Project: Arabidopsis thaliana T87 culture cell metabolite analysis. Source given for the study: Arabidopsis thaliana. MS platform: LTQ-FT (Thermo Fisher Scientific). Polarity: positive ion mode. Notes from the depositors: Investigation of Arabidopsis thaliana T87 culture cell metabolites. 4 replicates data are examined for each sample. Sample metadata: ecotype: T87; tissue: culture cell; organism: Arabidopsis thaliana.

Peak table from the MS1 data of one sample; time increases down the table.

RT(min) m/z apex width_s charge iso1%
20.94 670.272 1.3e4 6 - -
20.94 899.329 1.2e4 8 - -
20.94 903.326 1.2e4 6 - -
20.94 1284.467 1.2e4 7 - -
20.96 1123.785 3.1e4 8 - -
20.96 266.232 2.6e4 14 - -
20.96 899.428 1.6e4 7 - -
20.97 249.206 3.4e4 14 - -
20.97 742.015 1.9e4 7 3 136
20.97 271.188 1.7e4 16 - -
20.97 636.444 9.4e3 6 - -
20.99 705.238 2.5e4 8 - -
20.99 890.618 1.1e4 7 - -
20.99 350.141 6.8e3 6 - -
21.00 503.192 2.9e4 8 - -
21.00 742.184 1.8e4 6 - -
21.00 224.185 7.0e3 12 - -
21.02 700.261 1.0e4 7 - -
21.07 252.217 3.2e4 17 - -
21.07 377.146 1.7e4 7 - -
21.08 280.081 1.2e4 15 - -
21.10 280.083 8.4e3 6 - -
21.11 556.240 2.3e4 11 - -
21.11 561.195 1.3e4 6 - -
21.13 521.203 2.8e4 8 - -
21.13 250.209 1.1e4 11 - -
21.16 266.232 2.0e4 16 - -
21.19 570.219 3.1e4 9 - -
21.19 271.187 1.1e4 4 - -
21.24 661.329 2.3e4 8 - -
21.24 788.298 1.9e4 8 1 52
21.24 609.219 1.0e4 6 - -
21.25 639.347 3.8e4 6 - -
21.27 714.262 1.5e4 11 - -
21.27 294.266 8.9e3 13 - -
21.28 295.267 1.2e4 6 - -
21.30 207.159 8.5e3 9 - -
21.33 271.188 1.5e4 12 - -
21.33 563.225 9.8e3 5 - -
21.34 249.206 3.8e4 36 - -
21.36 820.267 1.0e4 5 - -
21.38 571.222 1.4e4 7 - -
21.39 575.175 1.8e4 8 - -
21.42 570.219 3.2e4 9 - -
21.42 253.220 5.2e3 8 - -
21.44 295.267 1.5e4 15 - -
21.44 373.128 1.0e4 7 - -
21.45 476.229 9.7e3 5 - -
21.47 561.195 1.0e4 8 - -
21.47 409.111 1.0e4 7 - -
21.48 404.155 1.2e4 13 - -
21.50 521.202 2.1e4 7 - -
21.50 556.240 1.7e4 7 - -
21.50 519.197 8.0e3 8 - -
21.52 714.261 1.7e4 7 - -
21.53 266.232 2.2e4 13 - -
21.56 820.267 1.3e4 9 - -
21.58 271.188 1.6e4 14 - -
21.58 391.285 7.3e3 8 - -
21.64 705.238 2.3e4 9 1 58
21.69 1241.764 2.0e4 6 3 190
21.69 223.452 9.8e3 8 - -
21.72 1242.598 3.1e4 13 - -
21.72 1064.892 8.7e3 9 - -
21.75 757.220 2.4e4 6 - -
21.75 271.187 1.7e4 9 - -
21.75 691.395 1.7e4 7 - -
21.75 532.541 9.8e3 11 - -
21.76 931.697 5.6e4 10 2 81
21.76 932.073 4.1e4 12 - -
21.76 252.217 3.0e4 35 - -
21.76 570.205 8.6e3 10 - -
21.76 294.270 5.3e3 8 - -
21.78 1065.368 4.1e4 15 - -
21.78 932.322 2.2e4 5 - -
21.78 207.159 7.3e3 8 - -
21.79 1064.367 3.1e4 9 - -
21.79 373.129 2.2e4 12 - -
21.79 532.470 1.3e4 10 - -
21.79 532.399 1.1e4 6 - -
21.81 575.174 3.2e4 10 1 29
21.81 932.450 2.2e4 8 - -
21.81 1064.223 1.1e4 6 - -
21.81 931.913 1.0e4 8 - -
21.81 532.327 9.9e3 11 - -
21.81 896.356 9.8e3 14 - -
21.83 931.571 3.7e4 11 - -
21.83 1242.432 3.1e4 18 - -
21.83 1242.765 1.5e4 14 - -
21.83 1065.037 7.8e3 19 - -
21.83 1065.181 5.8e3 13 - -
21.84 1241.597 1.6e4 12 3 221
21.84 931.788 6.9e3 13 - -
21.86 931.823 4.6e4 16 - -
21.86 717.276 1.0e4 5 - -
21.87 480.169 2.4e4 7 - -
21.87 697.862 1.7e4 6 2 71
21.90 931.445 2.9e4 6 - -
21.90 271.188 1.6e4 15 - -
21.92 295.267 1.8e4 33 - -
21.93 295.267 2.0e4 19 - -
21.98 766.293 7.8e3 14 - -
22.00 669.161 2.6e4 6 - -
22.01 669.496 5.2e4 6 - -
22.01 1003.489 2.3e4 6 - -
22.01 700.282 9.9e3 7 - -
22.03 803.593 5.3e4 4 - -
22.03 802.992 5.3e4 10 - -
22.03 803.393 4.8e4 7 - -
22.03 1066.942 3.4e4 7 - -
22.03 537.601 3.0e4 6 3 92
22.03 669.830 3.0e4 10 - -
22.03 802.791 2.5e4 6 - -
22.03 803.794 2.2e4 8 - -
22.03 847.042 1.8e4 6 - -
22.03 1003.738 1.7e4 6 - -
22.03 665.245 1.5e4 6 - -
22.03 803.366 6.1e3 4 - -
22.04 669.328 4.4e4 9 3 91
22.04 1067.142 3.4e4 8 - -
22.04 1066.741 2.8e4 8 - -
22.04 889.118 2.1e4 11 2 153
22.04 756.272 1.6e4 8 - -
22.04 1067.543 1.2e4 8 - -
22.06 889.285 4.1e4 11 - -
22.06 1067.341 2.5e4 13 - -
22.06 669.997 2.0e4 9 - -
22.06 889.453 1.7e4 10 3 83
22.12 474.282 2.0e4 7 - -
22.12 828.706 1.4e4 21 - -
22.12 664.224 1.0e4 8 - -
22.12 373.128 9.9e3 12 - -
22.12 223.449 6.5e3 8 - -
22.13 271.188 1.7e4 6 - -
22.13 391.285 9.1e3 28 - -
22.15 570.219 5.1e4 11 1 27
22.16 966.318 1.6e4 7 - -
22.16 724.993 1.5e4 9 - -
22.16 250.209 1.2e4 5 - -
22.18 828.273 3.3e4 7 - -
22.18 266.232 2.2e4 30 - -
22.18 827.988 1.9e4 6 - -
22.18 266.230 6.0e3 24 - -
22.20 575.175 2.0e4 12 - -
22.20 965.816 1.4e4 15 3 181
22.20 535.181 1.2e4 16 - -
22.21 828.418 2.6e4 12 - -
22.21 480.169 2.2e4 7 - -
22.21 1015.717 2.0e4 7 - -
22.23 828.131 2.8e4 14 - -
22.23 271.188 1.6e4 13 - -
22.23 681.279 1.4e4 5 - -
22.24 207.159 6.5e3 15 - -
22.26 966.487 1.5e4 7 - -
22.26 223.451 7.6e3 12 - -
22.29 741.225 4.0e4 6 1 30
22.29 691.025 2.0e4 7 - -
22.29 828.277 1.9e4 10 - -
22.29 828.831 1.8e4 7 - -
22.30 871.450 3.9e4 11 - -
22.30 690.860 1.8e4 5 - -
22.30 786.282 1.3e4 7 - -
22.32 871.735 4.1e4 9 - -
22.32 1016.354 2.4e4 8 2 170
22.32 908.742 1.8e4 6 - -
22.32 724.868 1.6e4 8 - -
22.32 762.519 1.6e4 6 2 123
22.35 871.879 4.6e4 8 - -
22.35 1220.028 1.9e4 7 - -
22.35 295.267 1.7e4 19 - -
22.35 1016.650 7.8e3 6 - -
22.37 1016.690 5.4e4 6 - -
22.37 1016.521 4.0e4 11 3 104
22.37 918.457 8.5e3 6 - -
22.38 871.591 5.6e4 7 - -
22.38 1017.022 3.5e4 9 - -
22.38 872.019 3.4e4 6 - -
22.38 830.276 1.9e4 7 - -
22.40 871.306 2.4e4 4 - -
22.41 1222.574 2.4e4 6 - -
22.43 250.209 5.9e3 11 - -
22.44 951.228 3.0e4 15 - -
22.44 778.459 2.8e4 6 - -
22.44 1069.878 1.7e4 17 - -
22.46 1069.752 2.4e4 7 - -
22.46 856.606 1.8e4 8 - -
22.46 951.115 1.8e4 7 - -
22.46 951.340 1.7e4 11 - -
22.46 778.279 1.5e4 6 - -
22.47 249.206 4.1e4 92 - -
22.47 1070.129 2.2e4 14 - -
22.47 713.672 1.1e4 10 - -
22.49 1222.721 3.1e4 6 - -
22.49 856.206 3.1e4 7 - -
22.49 827.902 1.8e4 6 - -
22.49 606.344 1.8e4 5 - -
22.49 271.188 1.6e4 9 - -
22.49 872.448 1.1e4 6 - -
22.50 790.293 3.7e4 6 - -
22.50 1223.009 3.0e4 4 - -
22.52 1070.005 2.7e4 10 - -
22.52 778.643 2.3e4 7 - -
22.52 436.124 1.8e4 6 - -
22.52 856.507 1.6e4 4 - -
22.53 778.552 3.6e4 8 - -
22.53 1222.866 3.3e4 7 - -
22.53 778.371 2.7e4 4 - -
22.53 856.406 2.6e4 13 - -
22.53 856.103 1.8e4 11 - -
22.53 295.267 1.8e4 11 - -
22.53 207.159 1.1e4 6 - -
22.53 728.277 8.2e3 8 - -
22.55 951.449 2.5e4 6 - -
22.55 1222.436 2.1e4 6 - -
22.58 1223.151 2.2e4 12 - -
22.58 1194.278 1.2e4 7 - -
22.58 1223.301 8.0e3 7 - -
22.60 786.283 1.2e4 8 - -
22.61 252.217 2.8e4 20 - -
22.61 856.304 1.7e4 16 - -
22.64 271.188 1.6e4 16 - -
22.66 846.217 1.0e4 5 - -
22.70 295.267 1.8e4 15 - -
22.70 223.449 1.1e4 12 - -
22.70 250.209 8.6e3 7 - -
22.72 766.293 1.2e4 12 - -
22.74 266.232 2.2e4 14 - -
22.74 953.412 9.9e3 8 - -
22.75 218.102 1.1e4 11 - -
22.80 880.360 4.6e4 7 1 43
22.80 885.315 1.8e4 8 - -
22.80 539.228 1.1e4 5 - -
22.81 297.583 4.2e4 6 2 22
22.81 1211.310 3.9e4 6 1 54
22.81 297.581 1.5e4 7 - -
22.81 297.579 1.3e4 8 - -
22.81 207.159 8.1e3 9 - -
22.83 1189.329 2.5e4 6 - -
22.83 298.085 1.1e4 6 - -
22.84 297.585 1.9e4 6 2 48
22.84 931.321 9.5e3 9 - -
22.86 218.102 1.9e4 7 - -
22.86 701.206 1.8e4 8 - -
22.86 696.230 9.9e3 5 - -
22.89 252.217 2.8e4 11 - -
22.89 926.365 2.3e4 11 1 55
22.89 517.171 1.8e4 10 - -
22.91 271.188 1.5e4 29 - -
22.92 1009.186 2.4e4 11 - -
22.95 1171.382 2.1e4 9 - -
22.95 224.185 7.9e3 12 - -
22.97 1009.019 1.9e4 9 - -
22.98 1171.092 4.2e4 5 - -
22.98 1024.830 2.8e4 10 - -
22.98 373.113 1.4e4 6 - -
22.98 391.284 7.0e3 8 - -
23.00 973.788 5.1e4 5 - -
23.00 1185.387 2.4e4 8 - -
23.01 1207.826 4.9e4 6 - -
23.01 1057.345 4.0e4 6 - -
23.01 625.178 2.7e4 7 - -
23.01 1273.104 2.2e4 6 - -
23.01 1103.557 1.9e4 7 - -
23.01 786.282 1.2e4 8 - -
23.01 625.160 5.6e3 6 - -
23.03 1170.952 2.2e4 10 - -
23.03 1185.317 2.0e4 7 - -
23.03 1182.525 1.8e4 5 - -
23.03 1056.847 1.8e4 9 - -
23.03 1103.358 1.8e4 7 - -
23.03 295.267 1.7e4 15 - -
23.03 1035.712 1.5e4 6 - -
23.03 390.140 1.5e4 8 - -
23.03 1170.666 1.3e4 8 - -
23.03 545.187 6.9e3 6 - -
23.04 1170.803 1.1e4 9 - -
23.04 270.122 9.3e3 4 - -
23.06 1062.456 2.8e4 5 1 62
23.06 271.188 1.5e4 15 - -
23.07 402.191 3.1e4 8 - -
23.07 1208.684 2.7e4 6 - -
23.07 540.232 2.2e4 6 - -
23.07 266.232 2.0e4 11 - -
23.07 1067.412 1.9e4 8 - -
23.07 939.642 1.6e4 10 3 130
23.09 1208.112 4.6e4 12 - -
23.09 520.182 4.0e4 10 - -
23.09 1057.097 3.6e4 13 - -
23.09 1034.647 3.1e4 12 - -
23.09 939.755 3.0e4 15 - -
23.09 1056.970 3.0e4 12 - -
23.09 939.862 2.8e4 9 - -
23.09 1034.585 2.5e4 5 - -
23.11 819.030 5.1e4 10 - -
23.11 1208.541 2.8e4 9 - -
23.11 874.372 2.3e4 7 - -
23.11 879.326 1.9e4 7 - -
23.12 900.931 3.3e4 9 - -
23.12 819.212 2.7e4 12 - -
23.12 1409.300 2.3e4 6 - -
23.14 901.030 3.2e4 8 - -
23.14 1000.923 2.7e4 12 - -
23.14 925.176 2.7e4 5 - -
23.14 1011.520 2.2e4 6 - -
23.14 1286.045 1.7e4 5 - -
23.14 1034.713 1.5e4 6 - -
23.15 1286.474 3.4e4 7 - -
23.15 924.924 3.2e4 7 - -
23.15 1125.664 2.9e4 9 - -
23.15 357.116 2.8e4 9 - -
23.15 218.101 2.4e4 14 - -
23.15 686.288 2.2e4 5 - -
23.15 1125.412 2.1e4 5 2 189
23.17 1057.218 4.6e4 9 - -
23.17 1207.681 3.2e4 6 - -
23.17 939.182 3.1e4 7 2 87
23.17 1207.825 2.9e4 10 - -
23.17 921.170 1.8e4 7 - -
23.17 352.155 1.4e4 8 - -
23.18 900.831 4.5e4 7 - -
23.18 921.672 3.6e4 7 - -
23.18 921.422 3.3e4 9 2 78
23.18 750.779 3.0e4 10 - -
23.18 818.939 2.8e4 14 - -
23.18 1228.563 2.5e4 4 - -
23.18 1000.811 2.5e4 13 - -
23.18 223.451 1.3e4 5 - -
23.20 1208.399 5.0e4 5 - -
23.20 1000.702 4.4e4 4 - -
23.20 900.733 4.3e4 9 - -
23.20 750.695 4.0e4 6 - -
23.20 750.946 3.9e4 11 - -
23.20 819.121 3.6e4 10 - -
23.20 1057.345 3.5e4 7 - -
23.20 1125.541 3.2e4 11 - -
23.20 1126.166 3.0e4 14 - -
23.20 542.245 2.2e4 5 - -
23.23 1125.788 3.2e4 9 - -
23.23 900.630 2.8e4 7 - -
23.23 1286.186 2.3e4 11 - -
23.24 1208.254 4.7e4 5 - -
23.24 750.611 2.1e4 8 - -
23.24 266.232 1.6e4 9 - -
23.26 1057.472 3.3e4 20 - -
23.27 1126.042 1.5e4 7 - -
23.27 1286.332 1.5e4 14 - -
23.29 218.102 4.8e4 14 - -
23.29 271.188 1.4e4 5 - -
23.30 352.155 8.6e3 8 - -
23.32 436.343 6.7e3 4 - -
23.33 357.116 1.6e4 11 - -
23.38 644.235 2.3e4 13 - -
23.40 294.266 9.0e3 17 - -
23.41 266.232 2.2e4 15 - -
23.46 956.132 2.1e4 6 - -
23.47 956.197 3.5e4 9 - -
23.47 1024.425 2.4e4 6 - -
23.47 1102.920 2.0e4 6 - -
23.47 853.368 2.0e4 8 - -
23.47 896.372 1.9e4 16 - -
23.47 1194.915 1.6e4 14 - -
23.49 1103.151 3.6e4 5 - -
23.49 1024.279 3.1e4 5 - -
23.49 955.932 2.6e4 5 - -
23.49 520.182 2.1e4 8 - -
23.49 1102.993 1.9e4 11 - -
23.49 955.997 1.7e4 6 - -
23.49 1103.070 1.5e4 7 - -
23.50 796.887 3.3e4 8 - -
23.50 1011.469 1.2e4 8 - -
23.52 1002.457 3.0e4 7 2 92
23.52 1303.453 2.1e4 6 - -
23.53 1024.210 3.8e4 7 - -
23.53 956.067 2.5e4 9 - -
23.53 1024.067 2.0e4 6 - -
23.55 896.311 2.2e4 8 - -
23.56 249.206 3.5e4 71 - -
23.56 896.245 1.8e4 6 - -
23.59 1209.151 1.3e4 6 - -
23.61 368.080 1.7e4 10 - -
23.61 1032.975 1.3e4 6 2 121
23.61 391.284 6.8e3 10 - -
23.63 266.232 2.3e4 29 - -
23.63 1208.995 2.0e4 5 - -
23.63 516.761 1.2e4 5 - -
23.64 1047.863 2.7e4 4 - -
23.64 516.510 1.1e4 6 - -
23.66 1209.074 2.2e4 11 - -
23.66 926.308 1.4e4 7 - -
23.66 1048.259 1.4e4 8 - -
23.66 1208.840 1.2e4 9 - -
23.67 1190.684 3.9e4 4 - -
23.67 1047.992 2.9e4 4 - -
23.67 1122.567 2.3e4 12 - -
23.67 1122.638 2.0e4 8 - -
23.70 869.956 2.9e4 15 - -
23.70 1209.223 2.7e4 10 - -
23.70 1190.829 2.6e4 5 - -
23.70 926.422 2.0e4 9 - -
23.70 681.150 1.6e4 4 - -
